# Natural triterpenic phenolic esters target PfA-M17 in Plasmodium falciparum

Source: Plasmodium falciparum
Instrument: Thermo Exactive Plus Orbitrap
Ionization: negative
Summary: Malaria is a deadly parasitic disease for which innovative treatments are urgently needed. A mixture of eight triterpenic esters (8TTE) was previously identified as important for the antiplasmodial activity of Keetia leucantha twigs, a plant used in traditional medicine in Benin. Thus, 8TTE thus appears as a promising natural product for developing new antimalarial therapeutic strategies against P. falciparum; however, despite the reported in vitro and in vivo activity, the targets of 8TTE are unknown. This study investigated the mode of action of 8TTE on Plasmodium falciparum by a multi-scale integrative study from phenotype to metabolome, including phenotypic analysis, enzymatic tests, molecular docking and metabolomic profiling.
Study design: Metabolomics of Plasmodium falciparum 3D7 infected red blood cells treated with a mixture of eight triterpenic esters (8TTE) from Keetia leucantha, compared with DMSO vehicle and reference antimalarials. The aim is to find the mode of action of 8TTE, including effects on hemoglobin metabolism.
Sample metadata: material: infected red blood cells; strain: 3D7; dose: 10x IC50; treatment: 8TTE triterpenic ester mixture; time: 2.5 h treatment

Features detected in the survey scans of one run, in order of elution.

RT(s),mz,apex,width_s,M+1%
1285,407.328,2.2e6,6,26
1285,486.391,1.9e6,26,32
1285,526.459,1.5e6,8,35
1285,433.309,1.1e6,5,19
1285,439.354,6.1e5,7,30
1285,339.200,5.4e5,7,22
1286,727.596,7.3e5,5,45
1286,415.302,4.7e5,2,-
1286,769.678,3.6e6,5,48
1286,334.240,1.0e6,10,15
1286,401.339,7.9e5,6,29
1286,412.319,7.7e5,5,23
1286,442.317,6.7e5,6,22
1287,628.527,1.7e6,4,41
1287,495.344,1.1e6,6,30
1288,582.449,3.2e6,7,35
1288,401.302,3.0e6,10,21
1288,443.349,2.8e6,6,27
1288,473.323,1.1e6,6,21
1288,418.292,9.1e5,7,-
1288,445.328,7.3e5,6,27
1288,515.406,4.8e5,6,31
1288,529.386,4.7e5,7,28
1289,346.239,4.9e5,6,22
1289,457.401,1.1e6,7,32
1290,297.243,5.0e5,6,-
1291,617.385,1.5e6,6,41
1291,386.292,1.1e6,8,23
1292,411.323,3.6e6,6,25
1292,481.365,6.9e5,16,31
1293,783.694,1.2e6,6,48
1293,438.359,1.1e6,7,30
1293,349.250,6.6e5,5,20
1293,346.260,1.5e6,8,18
1293,441.370,1.1e6,8,-
1294,483.381,5.3e6,5,30
1294,818.495,6.3e5,6,47
1294,299.270,9.7e5,10,18
1295,359.292,3.2e6,10,21
1295,469.437,2.2e6,9,-
1295,533.415,2.2e6,7,26
1295,455.386,1.5e6,11,30
1295,532.419,1.1e6,7,-
1295,488.412,3.6e6,6,-
1295,254.249,3.1e6,6,20
1295,855.788,1.9e6,5,61
1295,503.424,7.5e5,6,28
1295,432.384,5.1e5,10,31
1296,470.441,6.5e5,9,-
1297,272.223,2.8e6,5,16
1297,365.281,6.9e5,9,26
1298,553.459,1.3e6,44,-
1298,528.475,6.7e5,7,31
1298,334.241,5.5e5,5,-
1298,266.213,5.6e5,7,17
1298,522.284,5.5e5,5,31
1299,338.270,1.2e6,6,22
1299,373.271,9.5e5,5,19
1300,647.396,2.0e6,8,42
1300,455.422,1.4e6,5,28
1300,286.239,1.0e6,6,20
1300,635.453,7.8e5,30,48
1300,379.297,5.9e5,6,26
1302,459.308,6.4e5,5,21
1302,475.393,4.2e6,5,29
1302,415.354,1.6e6,6,26
1302,474.396,1.1e6,5,-
1302,519.399,9.2e5,6,30
1302,469.401,7.4e5,6,32
1303,428.313,2.8e6,6,23
1303,435.323,8.2e5,6,29
1303,624.435,1.2e6,5,37
1303,480.310,5.0e5,8,22
1304,339.327,7.0e5,35,-
1304,337.286,2.4e6,14,23
1305,346.241,1.8e6,5,18
1305,340.249,6.6e5,5,18
1305,427.318,5.0e5,14,24
1306,413.303,5.1e6,6,24
1306,457.402,1.7e6,8,29
1307,272.223,1.1e6,5,18
1307,385.344,2.3e6,6,26
1307,485.360,1.8e6,6,27
1308,365.281,6.5e5,6,20
1308,425.303,8.4e5,7,25
1310,317.251,1.1e6,9,17
1310,385.308,9.9e5,6,23
1310,382.297,6.7e5,6,22
1310,354.265,6.7e5,10,21
1310,484.376,8.9e5,7,27
1310,455.350,7.3e5,7,28
1311,492.406,1.3e6,6,35
1311,521.396,1.0e6,6,34
1313,406.344,6.8e5,9,28
1313,624.435,6.3e5,5,34
1317,415.354,2.2e6,5,23
1317,334.239,1.1e6,6,19
1317,277.181,7.9e5,6,21
1318,498.355,5.5e5,7,21
1318,254.249,4.2e6,5,17
